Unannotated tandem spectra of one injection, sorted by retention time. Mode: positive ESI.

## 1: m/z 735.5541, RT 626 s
735.5531 252
733.5219 54
421.2376 52
369.2225 41
368.2093 51
367.2083 263
226.9532 42
185.0772 54
184.0730 999

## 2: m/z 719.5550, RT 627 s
719.5562 999
717.5472 561
651.4797 177
354.2433 132
354.2180 124
353.2288 783
353.1724 153
352.2053 125
351.2157 832
351.1726 201
349.1731 133
337.2310 114
337.1973 167
335.2263 263
332.1943 130
331.1731 168
226.9560 146
184.0716 141

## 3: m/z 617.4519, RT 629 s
617.4534 183
615.5721 49
250.1113 71
249.1069 999
247.0925 101
216.9172 44
183.0964 52

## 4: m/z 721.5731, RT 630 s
721.5709 754
719.5577 235
355.2315 45
354.2295 171
353.2288 999
351.2106 96
335.2162 69

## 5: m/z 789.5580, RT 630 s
723.5639 122
722.5770 485
722.4583 65
721.5719 999
720.5635 51
719.5709 77
354.2252 87
353.2288 591
351.2018 59
184.0719 549

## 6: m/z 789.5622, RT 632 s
724.5817 44
723.5825 128
722.5734 470
721.5741 999
720.5634 52
719.5562 68
354.2318 115
353.2272 573
351.2079 57
185.0746 56
184.0722 341

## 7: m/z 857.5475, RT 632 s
854.6746 43
854.5887 45
723.5623 84
722.5775 449
721.5685 999
721.4337 97
721.3693 44
721.3095 42
720.5616 64
719.5530 61
719.4898 45
354.2328 105
353.2295 451

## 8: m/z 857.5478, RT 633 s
855.6949 45
854.6597 55
723.5648 112
722.5899 496
722.4686 66
721.5712 999
721.4409 80
720.5667 53
719.5623 175
354.2317 74
353.2238 408
351.2099 66
282.1795 43
226.9522 41
147.1141 41

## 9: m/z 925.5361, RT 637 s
923.6790 53
922.6703 55
723.5748 56
722.5672 257
721.5754 426
719.5641 49
633.1641 41
353.2272 148
227.9610 46
226.9508 999
158.9649 729

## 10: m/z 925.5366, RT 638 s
723.5576 60
722.5750 300
721.5688 493
721.4390 63
721.3965 43
353.2302 103
353.1837 44
227.9454 46
226.9504 999
158.9637 684

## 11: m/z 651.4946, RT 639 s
651.4996 720
649.5154 94
649.4819 103
649.4165 63
648.4980 63
421.2336 92
421.1612 63
321.1343 66
311.2878 78
284.2754 56
284.1527 257
284.1201 87
283.1500 999
281.1236 89
265.2689 101
265.1414 63
264.2424 62
210.2167 59

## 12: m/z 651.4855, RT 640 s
649.5276 92
649.4565 128
634.6393 85
311.3006 60
284.1581 116
283.1495 999
283.1021 50
281.1817 79
281.1254 138
281.0953 59
266.2756 178
265.2700 100
265.1760 46
264.2716 122
262.1401 49
253.2759 63
233.1120 63
134.9970 48

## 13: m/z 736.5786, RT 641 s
734.6283 47
734.5624 60
733.5386 72
670.6082 90
669.5973 529
669.4534 45
668.5933 999
668.4054 41
421.2220 43
367.2094 107
367.1527 46
365.1957 43
226.9591 43
184.0725 742

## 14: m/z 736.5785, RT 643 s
734.5732 81
733.5480 72
670.5969 98
669.5940 457
668.5935 999
367.1934 77
185.0728 51
184.0742 812

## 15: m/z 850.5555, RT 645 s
784.5912 155
784.5461 123
783.5687 465
782.5707 999
724.5065 226
723.4957 578
721.5710 180
721.5042 139
600.5106 161
600.4688 155
599.5049 498
578.5281 120
577.5138 191
577.4457 113
510.2845 113
353.2323 120
226.9485 155
146.9803 827

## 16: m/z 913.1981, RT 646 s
913.1917 999
782.5724 54
780.5618 45
721.5618 51
429.0969 50
371.0945 60
361.0226 47
359.0267 73
357.0753 45
357.0536 48
356.0775 98
355.0759 130
300.0699 53
299.0527 93
226.9532 121
223.0712 49
216.9265 50
158.9619 90

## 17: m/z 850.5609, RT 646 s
784.5532 103
783.5703 508
782.5714 999
780.5452 153
724.4944 307
723.4826 477
722.5768 87
721.5748 116
721.5164 153
721.4821 103
600.4905 232
599.4998 392
597.4894 166
577.5283 238
510.2895 96
226.9489 250
164.9906 140
146.9821 838

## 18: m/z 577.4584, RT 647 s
577.4587 234
510.2827 46
210.1163 145
209.1141 999

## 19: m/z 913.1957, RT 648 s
913.2003 999
782.5645 47
431.0740 37
373.0966 58
371.1023 45
360.0311 35
359.0230 54
357.0546 47
356.0642 83
355.0627 81
301.0540 30
300.0629 46
299.0555 63
285.0089 32
227.0330 31
226.9530 173
223.0633 57
216.9133 33

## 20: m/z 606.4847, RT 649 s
606.4816 299
239.1415 164
238.1394 999

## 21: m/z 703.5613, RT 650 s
703.5583 999
701.5433 146
701.4700 64
700.5204 102
419.2955 52
405.3102 55
369.3475 50
337.2061 69
333.1933 62
332.1757 98
331.1899 107
321.2453 144
320.2242 54
319.2260 140
226.9511 394
185.0759 53
184.0739 581
158.9648 172

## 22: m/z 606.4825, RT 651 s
606.4794 193
239.1419 124
238.1406 999

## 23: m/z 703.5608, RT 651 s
703.5577 999
701.5421 167
700.5543 50
700.5061 35
510.2986 39
405.3048 70
369.3433 38
337.1905 55
332.1768 80
331.1794 57
322.2265 34
321.2419 177
319.2252 224
317.2024 44
294.9465 51
226.9522 337
184.0738 496
158.9639 74

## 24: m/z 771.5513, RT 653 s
769.6391 77
768.6497 66
706.5795 69
705.5651 229
704.5694 546
703.5666 999
703.4377 91
702.5555 98
702.5200 99
701.5472 172
405.3191 58
369.3493 56
321.2391 216
319.2208 105
226.9476 290
185.0768 55
184.0739 312
146.9875 69

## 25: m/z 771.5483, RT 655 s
769.6214 49
706.5876 83
705.5699 212
705.4762 48
704.5697 452
703.5606 999
703.3918 62
702.5621 99
702.4937 47
701.5513 366
362.9333 66
321.2510 45
319.2257 122
268.1594 59
226.9507 291
184.0708 346
158.9616 125
98.9767 43

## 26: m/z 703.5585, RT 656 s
703.5596 999
701.5443 914
701.4159 58
405.3075 73
321.2403 89
320.2217 84
319.2225 506
317.2060 49
226.9429 103
184.0714 302

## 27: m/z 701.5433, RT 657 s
701.5427 999
699.5405 39
631.5992 28
494.2961 28
421.2311 26
406.3087 23
405.3169 51
405.2856 28
332.1835 33
331.1861 81
331.1395 29
321.2318 59
320.2188 84
319.2233 333
319.1212 23
226.9497 145
184.0728 188
158.9631 56

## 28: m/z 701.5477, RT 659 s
701.5479 999
699.5471 77
699.4965 34
631.5627 57
630.5734 62
494.2730 39
405.3168 49
332.1699 46
331.1886 115
331.1211 29
321.2372 106
320.2276 102
319.2224 360
226.9516 223
226.9229 69
184.0742 203
158.9662 85
149.1372 28

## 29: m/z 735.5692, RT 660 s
733.5524 137
549.4265 68
549.4062 61
422.2594 40
367.2072 43
365.1906 119
267.1096 71
226.9491 51
185.0772 94
184.0737 999
181.0865 49

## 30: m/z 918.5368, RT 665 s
850.6705 265
850.6132 116
784.5594 164
783.5560 573
782.5636 999
780.5487 88
725.4852 142
724.4912 296
724.4370 146
723.5038 323
723.4513 245
723.3746 91
599.5014 332
599.4308 83
577.5204 197
510.2766 207
226.9482 295
146.9810 904

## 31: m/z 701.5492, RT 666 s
701.5424 999
699.5284 168
699.4749 100
632.5863 159
631.5833 502
631.4892 107
630.5807 725
494.2874 201
335.2253 166
334.2051 112
333.1963 179
332.1672 128
331.1840 202
320.2304 102
319.2223 470
226.9506 872
184.0747 666
158.9628 146

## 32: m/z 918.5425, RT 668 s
850.6788 139
784.5681 135
783.5602 414
782.5739 999
782.4625 148
725.4909 128
724.5163 123
723.4918 405
722.4872 157
600.4891 173
599.5047 228
578.5142 161
577.5179 174
510.2633 124
226.9548 348
226.9314 139
158.9676 140
146.9834 500

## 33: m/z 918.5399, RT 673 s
850.6831 122
784.5687 174
783.5655 584
783.5008 135
782.5546 856
780.5516 90
724.5164 96
723.4983 536
721.4796 103
600.5002 106
599.4950 453
597.4804 126
577.5281 146
577.4902 95
575.5069 114
510.2815 87
226.9506 112
146.9821 999

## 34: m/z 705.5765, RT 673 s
705.5736 999
703.5519 873
703.4263 130
702.5464 227
339.1782 85
337.2344 112
337.2156 100
336.2043 113
335.2164 332
335.1761 136
333.1946 186
322.2431 96
321.2383 420
320.2191 153
319.2212 471
226.9516 765
184.0721 730
158.9675 233

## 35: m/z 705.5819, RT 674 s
705.5771 999
703.5665 632
703.4653 169
702.5994 81
702.5524 85
421.2290 79
338.1893 106
335.1871 438
335.1467 102
334.2000 79
333.1951 128
322.2052 88
321.2358 287
320.2311 84
319.2228 502
226.9523 787
184.0734 450
158.9626 187

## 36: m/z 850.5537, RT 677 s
784.5931 154
783.5535 440
782.5680 889
782.4260 84
780.5568 76
724.5018 327
723.4944 453
721.4720 80
600.4926 174
599.4969 407
599.4113 112
597.4756 80
577.5116 316
510.2769 182
510.2265 74
226.9499 73
164.9896 128
146.9824 999

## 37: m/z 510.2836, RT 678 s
510.2772 999
348.9207 44
256.2592 58
223.0506 50
172.9803 53

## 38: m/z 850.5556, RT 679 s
784.5605 130
783.5652 344
782.5657 999
782.4747 150
780.5582 137
780.5122 101
724.5022 296
723.4948 596
723.4130 151
601.5084 123
600.5072 215
599.4977 571
578.5181 87
577.5103 234
510.2639 135
226.9466 87
158.9580 84
146.9803 854

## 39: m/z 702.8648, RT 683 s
362.9233 113
337.2034 110
335.1895 143
335.1625 58
333.2054 74
333.1789 62
331.1835 134
320.2239 55
319.2329 82
319.2113 96
318.2104 65
294.9439 55
227.9433 52
226.9498 999
185.0590 62
184.0723 449
163.2027 54
158.9623 369

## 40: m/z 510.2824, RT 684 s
510.2786 999
508.3469 57
453.1020 41
283.2436 75

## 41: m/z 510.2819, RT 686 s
510.2813 999
304.9642 42

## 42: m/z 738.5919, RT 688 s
735.6042 47
672.6074 75
671.6160 380
670.6092 999
670.5131 82
367.2063 47
226.9489 45
184.0753 103

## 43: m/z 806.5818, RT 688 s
749.5115 59
672.6144 122
671.6113 508
671.4947 46
670.6075 999
670.4468 43
627.5225 44
625.5086 46
623.5030 46
226.9499 56
184.0715 224
146.9830 193

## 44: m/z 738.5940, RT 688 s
736.5665 59
735.5933 83
735.5493 40
672.6227 91
671.6159 521
670.6078 999
670.4766 60
367.2424 48
184.0692 175

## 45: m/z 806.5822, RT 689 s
672.6093 153
671.6086 433
671.5239 49
670.6080 999
670.4946 82
625.5197 47
226.9451 46
184.0719 175
146.9799 253

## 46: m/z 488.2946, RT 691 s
488.2920 999
485.3220 52
471.2878 109
470.2834 107
422.2245 129
421.2281 275
421.1806 65
414.2717 87
413.2589 145
321.1446 321
321.1096 74
255.0851 56
221.0502 67
217.0855 60
146.9798 119

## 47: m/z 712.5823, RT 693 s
646.5960 113
645.5950 531
644.5929 999
510.2799 61

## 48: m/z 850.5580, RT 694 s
783.5566 226
782.5629 602
724.5004 100
723.4883 329
646.6132 67
645.6027 215
644.6013 293
644.5237 67
600.5090 148
599.5060 256
578.5242 100
577.5239 155
510.2792 86
226.9476 737
159.9697 87
158.9630 999
158.9383 104
146.9797 475

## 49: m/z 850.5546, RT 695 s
784.5768 111
783.5685 143
782.5634 377
780.5449 90
724.5023 149
723.5015 235
645.5920 203
644.5859 242
600.5016 87
599.5077 242
599.4664 149
597.4768 71
577.5175 122
510.2839 72
226.9512 721
164.9866 83
158.9643 999
146.9789 547

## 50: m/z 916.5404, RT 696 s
783.5668 83
783.4943 43
782.5731 235
780.5681 53
780.5081 51
724.4986 47
723.4887 86
645.6013 99
644.6010 187
644.5637 83
599.5038 63
599.4630 48
294.9390 140
226.9499 999
158.9603 308
146.9832 220

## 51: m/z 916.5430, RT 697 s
783.5751 84
782.5647 208
780.5510 59
723.4872 86
645.5947 68
644.5923 118
644.5447 42
600.5008 43
599.5004 43
599.4719 40
294.9393 72
226.9507 999
158.9638 399
146.9842 163

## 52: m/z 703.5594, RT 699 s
703.5594 999
701.5450 108
701.5001 73
405.3149 65
337.2296 186
335.2067 234
333.1995 155
331.1907 81
322.2387 67
321.2398 262
317.1991 71
294.9492 77
294.9200 76
226.9470 457
185.0786 71
184.0717 720
158.9629 93
158.9418 84

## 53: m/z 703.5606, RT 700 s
703.5640 999
701.5553 67
644.6024 45
510.2878 40
421.2419 50
405.3217 53
364.9323 41
362.9217 44
337.2229 149
335.2131 264
333.1835 66
332.2083 55
321.2247 184
321.1254 41
226.9501 547
184.0717 340
161.1334 44
158.9634 218

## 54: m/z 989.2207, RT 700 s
989.2128 707
987.2177 874
987.0919 109
784.5688 96
783.5792 424
782.5588 505
782.4828 118
724.5043 161
723.5406 85
723.4803 155
600.4931 118
599.5043 148
510.2877 81
301.0447 85
294.9316 80
226.9507 999
158.9607 149
146.9790 250

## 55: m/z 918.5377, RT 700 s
784.5529 45
783.5784 143
783.5135 59
782.5717 305
780.5346 47
724.4993 86
723.4936 113
645.6013 45
644.5958 125
644.5115 42
600.5135 51
599.4848 91
577.5122 59
294.9313 52
228.9556 44
226.9510 999
158.9646 255
146.9798 238

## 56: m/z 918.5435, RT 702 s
784.5566 81
783.5551 240
782.5588 505
782.4808 150
780.5419 135
724.4919 99
723.4867 210
644.5778 110
601.5048 76
599.4994 226
577.5134 67
510.2744 72
294.9331 121
226.9488 999
164.9942 74
158.9633 413
146.9809 283
146.9610 92

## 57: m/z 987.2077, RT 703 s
987.2173 351
850.5365 73
784.5683 118
783.5606 316
783.4982 116
782.5655 550
782.4460 77
723.4813 125
644.5792 131
510.2799 73
355.0607 88
299.0623 71
227.9557 93
226.9493 999
226.8871 76
158.9587 137
146.9812 147
135.0015 91

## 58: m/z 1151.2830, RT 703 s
1151.2729 999
783.5570 66
782.5373 76
447.1232 71
445.1156 106
430.0884 129
429.0785 190
374.0871 107
373.0897 129
372.0951 130
371.0984 186
359.0137 104
357.0654 102
356.0674 122
355.0653 268
300.0460 64
299.0579 181
226.9513 119

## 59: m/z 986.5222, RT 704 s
784.6266 108
784.5875 100
784.5352 104
783.5776 281
782.5635 951
782.4928 212
781.5442 89
780.5485 162
724.4818 117
723.4944 180
644.5911 109
577.5361 101
365.1381 118
355.0684 109
294.9233 159
226.9484 999
158.9648 478
146.9768 387

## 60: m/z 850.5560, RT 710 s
784.5789 105
783.5798 239
783.5316 157
783.4926 102
782.5585 999
782.4879 159
781.5480 174
780.5487 137
724.4993 208
723.4771 482
600.5034 184
599.4910 394
577.5241 159
577.4891 94
511.2789 94
510.2805 160
164.9953 117
146.9808 749

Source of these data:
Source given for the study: animalia
Instrument: maXis
Preparation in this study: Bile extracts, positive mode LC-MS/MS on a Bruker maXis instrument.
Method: positive mode LC-MS/MS, maXis
Material: bile
Project: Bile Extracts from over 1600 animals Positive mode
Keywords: Bile Acids, Animals, Bile Salts
Repository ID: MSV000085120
